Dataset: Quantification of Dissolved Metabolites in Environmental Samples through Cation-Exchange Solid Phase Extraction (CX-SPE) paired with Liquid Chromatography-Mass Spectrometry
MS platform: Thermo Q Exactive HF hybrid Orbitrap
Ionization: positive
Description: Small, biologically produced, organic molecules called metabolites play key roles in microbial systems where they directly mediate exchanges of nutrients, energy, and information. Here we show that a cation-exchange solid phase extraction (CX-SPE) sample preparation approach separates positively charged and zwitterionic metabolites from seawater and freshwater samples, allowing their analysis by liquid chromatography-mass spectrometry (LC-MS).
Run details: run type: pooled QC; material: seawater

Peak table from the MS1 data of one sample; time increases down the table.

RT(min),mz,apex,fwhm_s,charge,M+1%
1.69,232.170,4.3e4,16,-,-
1.69,302.244,4.2e4,42,-,-
1.69,254.175,3.9e4,27,-,-
1.69,179.107,3.7e4,16,-,-
1.69,169.086,3.5e4,11,-,-
1.69,236.149,3.2e4,6,-,-
1.69,290.175,2.6e4,13,-,-
1.69,221.117,2.4e4,9,-,-
1.69,175.112,2.3e4,7,-,-
1.69,277.155,2.3e4,6,-,-
1.71,83.086,1.0e5,8,-,-
1.71,211.097,5.7e4,8,-,-
1.71,169.122,3.7e4,13,-,-
1.71,148.097,3.2e4,5,-,-
1.71,193.122,3.1e4,10,-,-
1.71,111.044,2.4e4,6,-,-
1.71,191.143,2.3e4,9,-,-
1.71,223.133,2.3e4,11,-,-
1.71,243.149,2.3e4,96,-,-
1.71,292.154,2.2e4,13,-,-
1.72,123.081,5.9e4,45,-,-
1.72,564.359,5.1e4,16,-,-
1.72,145.122,4.4e4,6,-,-
1.72,189.091,4.0e4,15,-,-
1.72,197.100,3.9e4,8,-,-
1.72,280.154,3.1e4,8,-,-
1.72,93.070,2.4e4,10,-,-
1.74,115.076,5.7e4,17,-,-
1.74,204.087,4.3e4,6,-,-
1.74,168.065,4.0e4,10,-,-
1.74,197.117,3.9e4,15,-,-
1.75,220.133,5.8e4,26,-,-
1.75,136.112,4.9e4,11,-,-
1.75,87.045,4.5e4,18,-,-
1.75,211.079,4.4e4,5,-,-
1.75,202.123,4.1e4,12,-,-
1.75,248.164,3.9e4,18,-,-
1.75,173.165,3.8e4,8,-,-
1.75,280.191,3.8e4,25,-,-
1.75,244.133,3.7e4,56,-,-
1.75,314.218,3.5e4,7,-,-
1.75,231.102,3.4e4,9,-,-
1.75,177.091,3.3e4,12,-,-
1.75,124.112,3.3e4,13,-,-
1.75,68.050,2.6e4,13,-,-
1.77,130.123,9.9e4,9,-,-
1.77,89.071,9.1e4,10,-,-
1.77,213.160,6.9e4,13,-,-
1.77,270.191,6.6e4,6,-,-
1.77,230.085,5.5e4,6,-,-
1.77,250.144,5.4e4,19,-,-
1.77,294.206,5.2e4,16,-,-
1.77,253.164,5.2e4,6,-,-
1.77,252.159,5.0e4,23,-,-
1.77,226.144,4.7e4,30,-,-
1.77,165.091,4.7e4,25,-,-
1.77,204.102,4.6e4,19,-,-
1.77,208.170,4.4e4,19,-,-
1.77,252.144,4.2e4,9,-,-
1.77,145.134,4.0e4,6,-,-
1.77,234.149,4.0e4,16,-,-
1.77,264.160,3.9e4,38,-,-
1.77,161.096,3.5e4,19,-,-
1.77,123.117,3.4e4,22,-,-
1.77,151.112,3.4e4,20,-,-
1.77,177.127,3.3e4,16,-,-
1.77,227.164,3.3e4,12,-,-
1.77,218.118,3.2e4,15,-,-
1.77,232.133,2.9e4,16,-,-
1.77,256.155,2.8e4,10,-,-
1.77,89.035,2.4e4,12,-,-
1.78,179.128,6.9e4,5,-,-
1.78,150.091,6.0e4,15,-,-
1.78,236.128,5.9e4,15,-,-
1.78,155.107,5.9e4,15,-,-
1.78,209.100,5.7e4,10,-,-
1.78,204.138,5.5e4,13,-,-
1.78,190.123,5.3e4,18,-,-
1.78,262.144,4.8e4,20,-,-
1.78,163.112,4.6e4,8,-,-
1.78,252.207,4.3e4,10,-,-
1.78,237.169,4.1e4,8,-,-
1.78,383.104,3.7e4,5,-,-
1.78,131.107,3.5e4,14,-,-
1.78,134.097,3.3e4,13,-,-
1.78,276.160,3.2e4,18,-,-
1.78,240.159,2.9e4,14,-,-
1.78,170.027,2.7e4,37,-,-
1.78,259.166,2.6e4,11,-,-
1.78,166.144,2.5e4,4,-,-
1.80,183.102,7.9e4,11,-,-
1.80,216.102,3.7e4,8,-,-
1.80,137.096,3.2e4,34,-,-
1.80,98.061,3.1e4,35,-,-
1.82,109.102,8.0e4,19,-,-
1.82,209.138,8.0e4,7,-,-
1.82,206.118,7.3e4,15,-,-
1.82,158.096,7.1e4,12,-,-
1.82,234.112,3.1e4,20,-,-
1.82,722.510,3.0e4,36,-,-
1.82,207.124,2.4e4,11,-,-
1.83,238.201,7.7e4,7,-,-
1.83,187.075,7.1e4,10,-,-
1.83,196.133,5.1e4,22,-,-
1.83,224.165,4.6e4,23,-,-
1.83,230.118,3.9e4,16,-,-
1.83,105.070,3.7e4,46,-,-
1.83,278.175,3.0e4,6,-,-
1.83,680.480,3.0e4,8,-,-
1.83,216.138,2.8e4,9,-,-
1.85,117.091,8.4e4,9,-,-
1.85,161.060,8.4e4,8,-,-
1.85,210.170,7.2e4,8,-,-
1.85,176.107,6.7e4,16,-,-
1.85,136.076,6.6e4,8,-,-
1.85,95.086,6.5e4,45,-,-
1.85,238.180,4.9e4,15,-,-
1.85,367.332,3.9e4,8,-,-
1.85,195.084,3.2e4,6,-,-
1.85,291.113,3.0e4,8,-,-
1.85,148.112,2.8e4,31,-,-
1.85,550.343,2.6e4,10,-,-
1.85,141.091,2.3e4,8,-,-
1.86,215.053,7.7e4,10,-,-
1.86,155.053,5.5e4,7,-,-
1.86,316.064,4.2e4,6,-,-
1.86,133.138,4.0e4,4,-,-
1.86,238.144,3.9e4,27,-,-
1.86,223.154,3.9e4,14,-,-
1.86,260.128,3.3e4,28,-,-
1.86,152.128,3.3e4,4,-,-
1.86,266.139,2.8e4,21,-,-
1.86,278.139,2.8e4,17,-,-
1.88,210.149,1.0e5,18,-,-
1.88,159.113,9.1e4,7,-,-
1.88,182.139,5.2e4,6,-,-
1.88,154.098,4.4e4,8,-,-
1.88,371.228,4.2e4,10,-,-
1.88,144.081,4.1e4,15,-,-
1.88,475.297,3.0e4,81,-,-
1.88,667.161,2.9e4,7,-,-
1.88,407.050,2.6e4,6,-,-
1.88,201.113,2.5e4,8,-,-
1.90,327.201,9.9e4,8,-,-
1.90,257.150,7.3e4,63,-,-
1.90,170.154,7.3e4,14,-,-
1.90,134.090,5.6e4,9,-,-
1.90,122.060,4.4e4,38,-,-
1.90,314.180,4.0e4,12,-,-
1.90,154.050,3.4e4,6,-,-
1.90,506.317,3.3e4,13,-,-
1.90,299.161,2.8e4,12,-,-
1.91,162.091,9.7e4,11,-,-
1.91,206.081,2.6e4,6,-,-
1.93,286.012,1.0e5,7,-,-
1.93,285.181,7.4e4,27,-,-
1.93,157.134,7.2e4,8,-,-
1.93,188.107,6.8e4,12,-,-
1.93,192.102,4.1e4,35,-,-
1.93,297.049,3.4e4,25,-,-
1.93,298.156,3.2e4,7,-,-
1.93,260.959,2.5e4,6,-,-
1.94,446.260,5.1e4,9,-,-
1.94,273.058,4.2e4,6,-,-
1.94,121.029,3.3e4,20,-,-
1.94,316.176,2.3e4,4,-,-
1.94,354.051,2.0e4,18,-,-
1.96,130.065,6.9e4,9,-,-
1.96,141.037,3.3e4,5,-,-
1.96,89.035,2.3e4,9,-,-
1.97,343.296,5.9e4,128,-,-
1.97,143.107,5.3e4,7,-,-
1.97,192.160,4.1e4,7,-,-
1.99,462.291,3.9e4,7,-,-
1.99,202.086,3.2e4,14,-,-
1.99,125.096,3.0e4,15,-,-
1.99,161.096,2.3e4,7,-,-
1.99,279.159,2.2e4,16,-,-
2.00,151.042,9.7e4,6,-,-
2.00,87.045,6.5e4,6,-,-
2.00,137.082,4.2e4,10,-,-
2.00,296.170,3.4e4,7,-,-
2.00,198.055,3.4e4,8,-,-
2.00,151.091,3.3e4,5,-,-
2.00,167.093,3.1e4,9,-,-
2.00,85.065,2.2e4,7,-,-
2.00,438.179,2.2e4,14,-,-
2.00,202.144,1.9e4,8,-,-
2.02,402.234,8.4e4,8,-,-
2.02,179.128,4.4e4,7,-,-
2.02,195.113,2.5e4,14,-,-
2.04,284.207,7.7e4,7,-,-
2.04,248.186,3.3e4,7,-,-
2.04,418.265,2.7e4,8,-,-
2.04,315.158,2.2e4,6,-,-
2.04,86.097,2.0e4,11,-,-
2.05,230.970,8.7e4,6,-,-
2.05,442.058,6.1e4,7,-,-
2.05,185.117,3.7e4,8,-,-
2.05,111.044,3.5e4,4,-,-
2.05,224.100,2.3e4,10,-,-
2.07,271.996,4.6e4,6,-,-
2.07,153.102,3.7e4,37,-,-
2.07,653.145,3.1e4,6,-,-
2.07,154.050,2.9e4,5,-,-
2.07,195.088,2.1e4,11,-,-
2.07,81.070,2.0e4,8,-,-
2.08,511.397,4.2e4,16,-,-
2.08,208.097,3.9e4,38,-,-
2.08,191.092,2.5e4,10,-,-
2.08,366.211,2.2e4,4,-,-
2.08,198.160,2.0e4,7,-,-
2.10,123.092,7.3e4,437,-,-
2.10,214.050,5.7e4,11,-,-
2.10,188.071,5.6e4,13,-,-
2.10,108.081,5.4e4,23,-,-
2.10,134.071,5.3e4,10,-,-
2.10,127.021,4.7e4,5,-,-
2.10,498.401,3.1e4,14,-,-
2.10,230.118,2.6e4,17,-,-
2.10,374.238,2.6e4,7,-,-
2.11,112.076,9.6e4,25,-,-
2.11,200.071,5.6e4,10,-,-
2.11,174.091,5.4e4,12,-,-
2.11,240.143,3.3e4,11,-,-
2.11,230.175,3.3e4,14,-,-
2.11,164.007,3.1e4,25,-,-
2.11,484.058,3.0e4,17,-,-
2.11,298.176,2.3e4,7,-,-
2.11,294.033,2.2e4,8,-,-
2.11,170.027,2.1e4,9,-,-
2.11,227.219,1.8e4,7,-,-
2.13,194.064,9.7e4,9,-,-
2.14,177.112,8.8e4,6,-,-
2.14,103.087,7.4e4,8,-,-
2.16,164.107,7.3e4,17,-,-
2.16,143.118,4.0e4,8,-,-
2.16,145.076,3.8e4,14,-,-
2.16,442.274,3.3e4,29,-,-
2.16,512.504,2.6e4,11,-,-
2.16,216.095,2.2e4,10,-,-
2.18,165.102,5.9e4,35,-,-
2.18,284.197,4.6e4,33,-,-
2.18,169.086,4.5e4,4,-,-
2.18,228.105,4.1e4,6,-,-
2.18,458.025,3.4e4,27,-,-
2.18,136.100,3.3e4,7,-,-
2.18,134.060,3.3e4,12,-,-
2.18,187.097,2.9e4,5,-,-
2.18,244.155,2.3e4,15,-,-
2.19,257.151,8.0e4,24,-,-
2.19,330.212,2.5e4,5,-,-
2.19,207.065,2.3e4,6,-,-
2.21,211.144,9.9e4,7,-,-
2.21,131.060,3.5e4,5,-,-
2.21,339.621,3.0e4,15,-,-
2.22,137.071,6.2e4,10,-,-
2.22,202.086,4.5e4,6,-,-
2.24,216.159,8.2e4,6,-,-
2.24,90.038,7.1e4,5,-,-
2.24,246.112,6.2e4,4,-,-
2.24,217.107,5.9e4,5,-,-
2.24,203.139,5.7e4,7,-,-
2.24,269.160,5.1e4,4,-,-
2.24,202.144,5.1e4,9,-,-
2.24,176.071,4.8e4,5,-,-
2.24,178.086,4.4e4,22,-,-
2.24,237.123,4.3e4,16,-,-
2.24,296.149,4.1e4,6,-,-
2.24,120.081,4.0e4,41,-,-
2.24,155.118,3.8e4,9,-,-
2.24,163.087,3.1e4,14,-,-
2.24,294.134,2.9e4,5,-,-
2.24,243.134,2.6e4,9,-,-
2.24,244.118,2.6e4,9,-,-
2.24,147.092,2.6e4,10,-,-
2.25,142.086,9.5e4,24,-,-
2.25,132.102,9.4e4,8,-,-
2.25,200.128,8.3e4,6,-,-
2.25,139.087,7.8e4,14,-,-
2.25,196.097,7.7e4,6,-,-
2.25,224.128,7.6e4,9,-,-
2.25,240.123,7.3e4,6,-,-
2.25,98.061,7.2e4,6,-,-
2.25,182.118,7.1e4,34,-,-
2.25,181.097,6.5e4,9,-,-
2.25,198.112,6.3e4,7,-,-
2.25,172.097,5.9e4,7,-,-
2.25,214.143,5.9e4,7,-,-
2.25,182.081,5.7e4,5,-,-
2.25,223.108,5.2e4,5,-,-
2.25,169.097,5.1e4,12,-,-
2.25,167.082,5.1e4,6,-,-
2.25,282.170,4.9e4,8,-,-
2.25,189.066,4.9e4,4,-,-
2.25,222.113,4.8e4,41,-,-
2.25,195.113,4.8e4,6,-,-
2.25,226.108,4.7e4,14,-,-
2.25,164.071,4.3e4,11,-,-
2.25,209.129,4.3e4,10,-,-
2.25,134.090,4.1e4,8,-,-
2.25,228.159,4.0e4,8,-,-
2.25,187.050,3.9e4,7,-,-
2.25,106.065,3.9e4,34,-,-
2.25,218.081,3.9e4,6,-,-
2.25,211.108,3.6e4,16,-,-
2.25,173.071,3.6e4,11,-,-
2.25,238.107,3.6e4,5,-,-
2.25,252.123,3.5e4,8,-,-
2.25,216.124,3.5e4,16,-,-
2.25,224.092,3.4e4,7,-,-
2.25,180.066,3.4e4,11,-,-
2.25,254.139,3.3e4,4,-,-
2.25,266.139,3.2e4,4,-,-
2.25,130.065,3.1e4,10,-,-
2.25,278.139,3.0e4,10,-,-
2.25,179.118,2.9e4,39,-,-
2.25,86.097,2.9e4,27,-,-
2.25,161.071,2.8e4,11,-,-
2.25,202.108,2.6e4,7,-,-
2.25,280.154,2.5e4,7,-,-
2.25,102.055,2.5e4,69,-,-
2.25,246.134,2.4e4,67,-,-
2.25,149.071,2.2e4,8,-,-
2.25,235.108,1.9e4,9,-,-
2.27,163.098,9.8e4,7,-,-
2.27,210.113,8.3e4,10,-,-
2.27,154.086,7.6e4,13,-,-
2.27,190.108,7.5e4,11,-,-
2.27,173.079,6.8e4,5,-,-
2.27,315.191,6.7e4,4,-,-
2.27,268.155,6.3e4,14,-,-
2.27,82.066,6.3e4,7,-,-
2.27,101.079,5.5e4,6,-,-
2.27,183.113,5.3e4,9,-,-
2.27,213.073,5.0e4,6,-,-
2.27,184.097,4.8e4,10,-,-
2.27,216.066,4.8e4,8,-,-
2.27,247.166,4.5e4,5,-,-
2.27,225.123,4.5e4,10,-,-
2.27,220.097,4.5e4,10,-,-
2.27,227.139,4.0e4,40,-,-
2.27,249.124,3.9e4,32,-,-
2.27,140.071,3.7e4,16,-,-
2.27,281.150,3.6e4,21,-,-
2.27,141.102,3.5e4,15,-,-
2.27,299.160,3.4e4,19,-,-
2.27,215.139,3.4e4,8,-,-
2.27,153.066,3.3e4,19,-,-
2.27,154.097,3.3e4,23,-,-
2.27,330.264,2.9e4,7,-,-
2.27,180.113,2.3e4,9,-,-
2.29,380.174,9.1e4,10,-,-
2.29,394.189,5.9e4,8,-,-
2.29,506.206,5.2e4,8,-,-
2.29,258.170,5.1e4,6,-,-
2.29,123.041,4.3e4,33,-,-
2.29,155.082,2.9e4,16,-,-
2.29,145.097,2.8e4,31,-,-
2.30,422.184,8.8e4,24,-,-
2.30,505.221,7.5e4,17,1,28
2.30,230.248,6.6e4,180,-,-
2.30,198.124,5.9e4,19,-,-
2.30,336.147,5.3e4,18,-,-
2.30,438.179,5.2e4,16,-,-
2.30,315.301,4.5e4,23,-,-
2.30,126.077,4.1e4,12,-,-
2.30,168.113,3.3e4,38,-,-
2.30,221.017,3.1e4,19,-,-
2.30,128.071,3.0e4,43,-,-
2.30,214.126,3.0e4,46,-,-
2.30,252.048,2.9e4,24,-,-
2.30,245.113,2.9e4,6,-,-
2.30,175.098,2.7e4,12,-,-
2.30,211.293,2.7e4,25,-,-
2.30,212.901,2.6e4,9,-,-
2.30,61.062,1.7e4,23,-,-
2.32,136.062,8.5e4,39,-,-
2.32,143.040,6.4e4,22,-,-
2.32,578.274,4.6e4,13,-,-
2.32,229.118,4.5e4,23,-,-
2.32,439.211,2.4e4,27,-,-
2.33,656.253,6.1e4,20,-,-
2.33,181.109,4.5e4,12,-,-
2.33,461.139,3.3e4,20,-,-
2.33,410.183,3.0e4,31,-,-
2.33,111.075,2.0e4,8,-,-
2.33,385.197,1.8e4,7,-,-
2.35,509.185,4.9e4,14,-,-
2.35,164.093,3.4e4,17,-,-
2.35,192.138,2.5e4,42,-,-
2.35,251.223,2.0e4,17,-,-
2.35,422.202,1.7e4,13,-,-
2.36,193.095,9.4e4,26,-,-
2.36,113.091,6.8e4,38,-,-
2.36,94.046,3.0e4,28,-,-
2.36,96.058,1.9e4,14,-,-
2.38,256.059,3.8e4,65,-,-
2.38,382.201,3.4e4,35,-,-
2.38,119.061,3.1e4,17,-,-
